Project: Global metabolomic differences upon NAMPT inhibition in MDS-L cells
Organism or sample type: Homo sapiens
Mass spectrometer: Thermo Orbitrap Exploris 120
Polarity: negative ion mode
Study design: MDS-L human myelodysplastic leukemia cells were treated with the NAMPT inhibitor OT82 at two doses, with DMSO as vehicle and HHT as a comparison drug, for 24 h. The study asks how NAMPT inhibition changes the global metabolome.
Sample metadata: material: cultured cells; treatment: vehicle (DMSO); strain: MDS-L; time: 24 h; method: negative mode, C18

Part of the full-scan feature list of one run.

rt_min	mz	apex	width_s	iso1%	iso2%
2.59	156.001	3.3e4	2	-	-
2.59	157.051	1.6e5	47	-	-
2.59	113.989	5.2e4	9	-	-
2.59	243.160	4.8e4	4	-	-
2.59	507.191	4.5e4	2	-	-
2.59	137.987	4.5e4	5	-	-
2.59	786.529	3.8e4	9	-	-
2.59	153.869	3.7e4	2	-	-
2.59	245.139	2.9e4	2	-	-
2.60	83.025	2.2e5	1	-	-
2.60	128.035	1.8e5	29	-	-
2.60	189.040	1.1e5	22	-	-
2.60	385.100	9.2e4	1	-	-
2.60	239.093	5.2e4	21	-	-
2.60	160.912	4.8e4	3	-	-
2.60	113.024	3.7e4	4	-	-
2.60	162.914	3.1e4	2	-	-
2.60	424.274	3.1e4	2	-	-
2.60	325.079	7.8e4	2	-	-
2.60	711.980	6.9e4	3	-	-
2.60	269.103	4.9e4	3	-	-
2.60	128.933	4.5e4	3	-	-
2.60	249.985	4.3e4	2	-	-
2.60	812.545	4.2e4	3	-	-
2.60	442.266	4.1e4	9	-	-
2.60	122.024	4.0e4	2	-	-
2.60	127.077	3.8e4	3	-	-
2.60	288.778	3.7e4	4	-	-
2.60	251.202	1.1e5	2	-	-
2.60	535.349	4.4e4	3	-	-
2.61	678.297	1.3e5	2	-	-
2.61	131.035	9.1e4	20	-	-
2.61	175.061	7.5e4	26	-	-
2.61	445.336	4.4e4	3	-	-
2.61	724.988	4.1e4	3	-	-
2.61	405.304	4.0e4	5	-	-
2.61	103.040	3.8e5	4	-	-
2.61	171.103	2.9e5	20	-	-
2.61	657.528	8.6e4	1	-	-
2.61	117.056	8.3e4	29	-	-
2.61	197.082	4.1e4	4	-	-
2.62	95.952	4.6e4	2	-	-
2.62	311.982	4.4e4	2	-	-
2.62	247.082	3.9e4	7	-	-
2.62	285.244	2.2e5	3	21	-
2.62	97.066	1.3e5	17	-	-
2.62	393.313	5.7e4	18	-	-
2.62	271.082	5.6e4	23	-	-
2.62	103.957	5.5e4	10	-	-
2.62	698.973	5.1e4	6	-	-
2.62	257.067	4.7e4	2	-	-
2.62	395.293	4.0e4	10	-	-
2.62	409.236	3.9e4	2	-	-
2.62	68.002	3.6e4	3	-	-
2.62	301.166	2.9e4	2	-	-
2.63	118.933	3.8e5	4	-	-
2.63	614.358	2.3e5	27	-	-
2.63	239.202	1.4e5	3	-	-
2.63	569.497	8.4e4	2	-	-
2.63	85.004	6.2e4	34	-	-
2.63	217.108	6.1e4	40	-	-
2.63	160.943	5.5e4	14	-	-
2.63	141.924	4.9e4	7	-	-
2.63	116.972	2.1e5	34	-	-
2.63	248.973	5.3e4	10	-	-
2.63	121.039	4.6e4	3	-	-
2.63	680.478	3.4e4	2	-	-
2.63	343.140	3.1e4	4	-	-
2.64	171.030	4.6e4	4	-	-
2.64	143.021	4.5e4	14	-	-
2.64	315.181	4.3e4	4	-	-
2.64	392.284	3.2e4	4	-	-
2.64	113.989	4.4e4	2	-	-
2.64	130.957	3.7e4	4	-	-
2.64	585.361	2.9e4	2	-	-
2.64	118.933	3.6e5	2	-	-
2.64	157.087	9.9e4	2	-	-
2.64	261.098	6.1e4	22	-	-
2.64	66.018	5.5e4	8	-	-
2.64	325.275	5.1e4	2	-	-
2.64	128.942	5.1e4	6	-	-
2.64	206.960	4.6e4	8	-	-
2.64	762.508	3.0e4	2	-	-
2.64	275.114	3.0e4	6	-	-
2.65	169.087	4.7e4	12	-	-
2.65	285.134	4.0e4	5	-	-
2.65	237.099	3.8e4	2	-	-
2.65	283.119	3.5e4	3	-	-
2.65	473.283	3.0e4	3	-	-
2.65	329.288	3.0e5	41	-	-
2.65	294.183	6.6e4	16	-	-
2.65	678.553	6.5e4	10	-	-
2.65	143.108	5.8e4	4	-	-
2.65	724.487	4.8e4	3	-	-
2.65	479.356	4.4e4	6	-	-
2.65	565.245	4.3e4	2	-	-
2.65	116.035	4.3e4	2	-	-
2.65	323.221	4.1e4	1	-	-
2.65	738.508	3.8e4	3	-	-
2.65	269.103	3.2e4	2	-	-
2.65	616.355	3.2e4	2	-	-
2.65	247.119	3.2e4	2	-	-
2.65	705.571	3.0e4	3	-	-
2.66	241.217	2.3e5	3	24	-
2.66	229.072	8.5e4	29	-	-
2.66	459.351	7.2e4	17	-	-
2.66	711.479	6.8e4	2	-	-
2.66	249.078	3.9e4	4	-	-
2.66	455.267	3.8e4	2	-	-
2.66	231.124	3.7e4	4	-	-
2.66	74.025	3.7e4	2	-	-
2.66	243.087	9.7e4	33	-	-
2.66	571.513	8.4e4	2	-	-
2.66	130.931	6.6e4	14	-	-
2.66	321.211	5.9e4	15	-	-
2.66	819.595	4.1e4	6	-	-
2.66	283.082	4.1e4	2	-	-
2.67	339.233	4.0e4	1	-	-
2.67	122.024	3.6e4	4	-	-
2.67	614.563	5.2e4	9	-	-
2.67	811.532	5.2e4	1	-	-
2.67	227.129	4.8e4	6	-	-
2.67	303.145	3.7e4	3	-	-
2.67	421.148	3.5e4	2	-	-
2.67	552.364	3.3e4	2	-	-
2.67	179.056	3.2e4	3	-	-
2.67	431.320	3.1e4	2	-	-
2.68	245.103	2.3e5	56	18	-
2.68	146.035	6.8e4	5	-	-
2.68	231.051	6.0e4	11	-	-
2.68	157.872	4.8e4	2	-	-
2.68	158.082	4.4e4	4	-	-
2.68	590.267	4.0e4	5	-	-
2.68	337.236	3.7e4	4	-	-
2.68	288.778	3.5e4	2	-	-
2.68	577.433	3.4e4	3	-	-
2.68	131.071	3.1e4	2	-	-
2.68	213.077	1.0e5	10	-	-
2.68	223.020	9.7e4	8	-	-
2.68	163.040	8.9e4	4	-	-
2.68	217.072	8.1e4	12	-	-
2.68	185.045	7.2e4	8	-	-
2.68	143.035	7.2e4	8	-	-
2.68	227.015	6.5e4	2	-	-
2.68	329.124	5.1e4	4	-	-
2.68	501.398	4.6e4	21	-	-
2.68	392.283	4.5e4	2	-	-
2.68	234.976	4.2e4	2	-	-
2.68	305.023	3.8e4	6	-	-
2.68	146.962	3.7e4	6	-	-
2.68	331.176	3.6e4	7	-	-
2.68	680.478	3.6e4	3	-	-
2.69	593.373	2.8e5	53	-	-
2.69	171.066	6.2e4	33	-	-
2.69	96.009	5.3e4	6	-	-
2.69	227.074	5.1e4	4	-	-
2.69	455.267	3.6e4	1	-	-
2.69	571.325	3.4e4	3	-	-
2.69	118.933	3.7e5	2	-	-
2.69	469.292	9.4e4	7	-	-
2.69	117.933	8.3e4	3	-	-
2.69	103.957	3.7e4	3	-	-
2.69	301.166	3.6e4	3	-	-
2.69	399.975	3.5e4	4	-	-
2.69	211.061	3.1e4	2	-	-
2.69	517.393	8.6e4	16	-	-
2.69	179.035	6.7e4	21	-	-
2.69	889.581	5.2e4	14	-	-
2.69	445.336	4.0e4	4	-	-
2.69	115.076	3.3e4	2	-	-
2.69	201.040	2.8e4	3	-	-
2.70	378.294	6.3e4	11	-	-
2.70	242.176	5.6e4	18	-	-
2.70	189.077	5.1e4	15	-	-
2.70	69.009	5.0e4	19	-	-
2.70	95.025	4.7e4	5	-	-
2.70	187.134	4.0e4	2	-	-
2.70	311.981	3.6e4	3	-	-
2.70	229.144	3.0e4	4	-	-
2.70	116.905	2.8e4	3	-	-
2.70	792.576	9.7e4	7	-	-
2.70	307.158	6.6e4	3	-	-
2.70	99.045	5.3e4	13	-	-
2.70	158.975	5.3e4	22	-	-
2.70	698.973	5.1e4	4	74	-
2.70	287.150	4.9e4	4	-	-
2.70	157.872	4.5e4	2	-	-
2.70	183.066	4.5e4	5	-	-
2.70	83.050	4.3e4	7	-	-
2.70	347.171	3.8e4	2	-	-
2.70	320.190	3.5e4	4	-	-
2.70	404.328	3.2e4	4	-	-
2.70	257.846	2.8e4	6	-	-
2.71	500.278	2.5e5	6	24	-
2.71	196.028	7.6e4	6	-	-
2.71	479.356	5.3e4	3	-	-
2.71	779.571	5.0e4	4	-	-
2.71	249.153	4.8e4	4	-	-
2.71	367.119	4.6e4	2	-	-
2.71	122.976	3.8e4	11	-	-
2.71	838.557	3.4e4	2	-	-
2.71	100.926	3.2e4	3	-	-
2.71	159.939	3.8e5	22	-	-
2.71	309.205	3.4e5	2	21	-
2.71	701.594	2.3e5	8	47	-
2.71	323.190	1.9e5	2	-	-
2.71	635.475	1.3e5	2	-	-
2.71	633.528	8.7e4	1	49	-
2.71	295.189	7.2e4	2	-	-
2.71	169.051	7.0e4	29	-	-
2.71	173.118	4.7e4	16	-	-
2.71	211.134	3.9e4	4	-	-
2.71	679.547	3.8e4	2	-	-
2.71	788.524	3.0e4	2	-	-
2.72	761.516	5.5e4	11	-	-
2.72	248.973	5.1e4	4	-	-
2.72	359.171	4.9e4	2	-	-
2.72	487.419	4.7e4	3	-	-
2.72	535.349	4.4e4	5	-	-
2.72	143.108	4.1e4	4	-	-
2.72	137.987	4.0e4	13	-	-
2.72	793.579	3.8e4	10	-	-
2.72	289.129	5.2e4	18	-	-
2.72	285.098	4.8e4	24	-	-
2.72	143.021	3.9e4	4	-	-
2.72	451.325	3.4e4	2	-	-
2.72	275.150	2.9e4	2	-	-
2.73	299.259	1.1e5	3	-	-
2.73	221.082	6.3e4	16	-	-
2.73	861.550	5.8e4	18	-	-
2.73	116.035	4.7e4	2	-	-
2.73	218.852	4.3e4	5	-	-
2.73	205.160	4.0e4	2	-	-
2.73	141.924	2.9e4	1	-	-
2.73	429.108	2.1e5	2	-	-
2.73	465.084	7.3e4	1	-	-
2.73	612.331	4.7e4	18	-	-
2.73	765.527	4.9e4	6	-	-
2.73	197.082	4.4e4	2	-	-
2.73	431.105	4.2e4	1	-	-
2.73	171.030	3.8e4	6	-	-
2.73	158.910	3.6e4	2	-	-
2.73	475.382	3.1e4	4	-	-
2.74	87.009	3.1e5	48	-	-
2.74	273.134	1.0e5	20	-	-
2.74	341.270	9.7e4	2	-	-
2.74	659.544	7.5e4	1	-	-
2.74	117.019	5.3e4	6	-	-
2.74	122.024	4.4e4	2	-	-
2.74	343.140	3.7e4	5	-	-
2.74	470.286	2.8e4	2	-	-
2.74	187.098	1.2e5	25	-	-
2.74	594.376	1.1e5	30	-	-
2.74	155.071	7.2e4	19	-	-
2.74	185.118	6.4e4	22	-	-
2.74	442.266	5.3e4	2	-	-
2.74	680.478	4.4e4	4	-	-
2.74	698.471	4.0e4	2	-	-
2.74	165.056	3.5e4	2	-	-
2.74	211.098	3.3e4	2	-	-
2.74	247.119	3.3e4	5	-	-
2.75	122.024	5.4e4	4	-	-
2.75	378.294	4.7e4	10	-	-
2.75	307.195	3.9e4	6	-	-
2.75	68.996	3.4e5	80	-	-
2.75	340.203	1.6e5	25	-	-
2.75	259.119	1.4e5	39	-	-
2.75	229.108	1.1e5	3	-	-
2.75	215.056	9.0e4	39	-	-
2.75	71.014	5.2e4	8	-	-
2.75	269.249	4.9e4	8	-	-
2.75	315.181	4.9e4	2	-	-
2.75	299.114	4.9e4	7	-	-
2.75	145.087	4.5e4	4	-	-
2.75	185.155	3.9e4	3	-	-
2.75	887.564	3.3e4	4	-	-
2.75	127.076	3.1e4	3	-	-
2.76	583.513	3.6e5	2	38	-
2.76	312.172	3.3e5	57	-	-
2.76	335.221	9.4e4	3	-	-
2.76	349.205	6.8e4	1	-	-
2.76	429.213	6.3e4	6	-	-
2.76	113.061	5.7e4	18	-	-
2.76	345.155	5.1e4	17	-	-
2.76	299.044	3.6e4	2	-	-
2.76	158.082	2.9e4	3	-	-
2.76	534.355	1.5e5	12	-	-
2.76	617.482	1.1e5	11	-	-
2.76	241.072	1.0e5	3	-	-
2.76	301.217	6.2e4	2	-	-
2.76	137.024	5.7e4	7	-	-
2.76	279.164	5.7e4	12	-	-
2.76	149.945	5.7e4	6	-	-
2.76	87.045	5.2e4	4	-	-
2.76	207.012	5.0e4	9	-	-
2.76	727.610	4.8e4	2	-	-
2.76	271.228	4.7e4	3	-	-
2.76	285.207	4.5e4	3	-	-
2.76	711.479	4.5e4	2	-	-
2.76	211.134	4.3e4	9	-	-
2.76	812.544	3.8e4	4	-	-
2.76	117.021	3.0e4	6	-	-
2.77	297.244	1.7e5	2	-	-
2.77	180.034	1.5e5	30	-	-
2.77	118.970	1.2e5	4	-	-
2.77	157.872	7.3e4	4	-	-
2.77	100.926	5.1e4	2	-	-
2.77	586.532	5.0e4	6	-	-
2.77	317.161	4.8e4	15	-	-
2.77	215.129	4.8e4	5	-	-
2.77	712.486	4.7e4	6	109	-
2.77	171.832	4.6e4	5	-	-
2.77	219.087	4.0e4	3	-	-
2.77	457.317	3.9e4	4	-	-
2.77	287.150	3.8e4	3	-	-
2.77	112.923	3.8e4	5	-	-
2.77	249.078	3.6e4	5	-	-
2.77	724.989	3.5e4	3	-	-
2.77	761.516	3.4e4	2	-	-
2.77	425.257	3.3e4	2	-	-
2.77	234.976	3.0e4	2	-	-
2.77	116.911	2.9e4	2	-	-
2.77	516.391	3.0e5	2	-	-
2.77	124.002	1.3e5	1	-	-
2.77	373.297	1.1e5	4	-	-
2.77	173.082	1.1e5	11	-	-
2.77	199.061	8.2e4	8	-	-
2.77	96.009	5.5e4	2	-	-
2.77	701.539	5.4e4	5	-	-
2.77	397.332	4.6e4	5	-	-
2.77	351.221	4.6e4	5	-	-
2.77	405.286	4.4e4	4	-	-
2.77	515.281	3.9e4	3	-	-
2.78	215.092	2.3e5	49	-	-
2.78	83.025	1.7e5	2	-	-
2.78	247.082	5.1e4	4	-	-
2.78	187.134	3.2e4	3	-	-
2.78	99.926	2.4e5	25	-	-
2.78	156.997	5.3e4	8	-	-
2.78	311.981	4.3e4	5	-	-
2.78	74.025	4.1e4	8	-	-
2.78	838.560	3.2e4	2	-	-
2.78	137.036	9.7e4	28	-	-
2.78	134.047	5.3e4	12	-	-
2.78	146.962	4.0e4	5	-	-
2.78	213.113	3.8e4	7	-	-
2.78	479.356	3.1e4	4	-	-
2.79	320.190	4.4e4	14	-	-
2.79	194.049	1.1e5	17	-	-
2.79	141.924	5.1e4	12	-	-
2.79	122.024	3.5e4	6	-	-
2.80	83.025	1.9e5	1	-	-
2.80	171.030	4.3e4	1	-	-
2.80	147.019	3.5e4	6	-	-
2.80	155.035	3.5e4	6	-	-
2.80	79.030	6.9e4	9	-	-
2.80	834.528	5.5e4	13	-	-
2.80	289.093	5.3e4	7	-	-
2.80	513.364	4.4e4	4	-	-
2.80	183.066	4.2e4	4	-	-
2.80	255.124	3.8e4	2	-	-
2.80	786.529	3.2e4	4	-	-
2.80	337.236	3.2e4	2	-	-
2.81	136.863	3.0e5	10	-	-
2.81	360.193	9.2e4	1	-	-
2.81	301.129	7.1e4	6	-	-
2.81	698.973	4.9e4	2	-	-
2.81	225.113	4.2e4	11	-	-
2.81	425.258	3.5e4	4	-	-
2.81	80.002	3.3e4	4	-	-
2.81	671.350	3.3e4	3	-	-
2.81	857.518	9.0e4	9	-	-
2.81	411.348	9.0e4	2	-	-
2.81	711.981	4.9e4	8	-	-
2.81	819.595	4.6e4	12	-	-
2.81	495.318	3.9e4	4	-	-
2.81	329.249	3.9e4	2	-	-
2.81	255.197	3.5e4	4	-	-
2.81	201.041	3.1e4	2	-	-
2.82	279.233	3.9e5	4	20	-
2.82	128.942	3.7e4	10	-	-
2.82	271.228	3.7e4	2	-	-
2.82	153.869	3.5e4	4	-	-
2.82	489.268	3.3e4	4	-	-
2.82	79.018	3.1e4	5	-	-
2.82	239.060	1.2e5	3	-	-
2.82	609.528	6.1e4	3	-	-
2.82	397.255	5.7e4	7	-	-
2.82	185.045	5.5e4	7	-	-
2.82	68.002	5.3e4	3	-	-
2.82	96.009	4.9e4	2	-	-
2.82	143.021	4.4e4	4	-	-
2.82	421.148	4.3e4	4	-	-
2.82	221.067	4.3e4	7	-	-
2.82	116.945	2.9e4	2	-	-
2.83	355.264	1.2e5	2	-	-
2.83	140.986	8.5e4	19	-	-
2.83	223.028	6.3e4	2	-	-
2.83	711.479	5.7e4	2	-	-
2.83	206.960	4.8e4	2	-	-
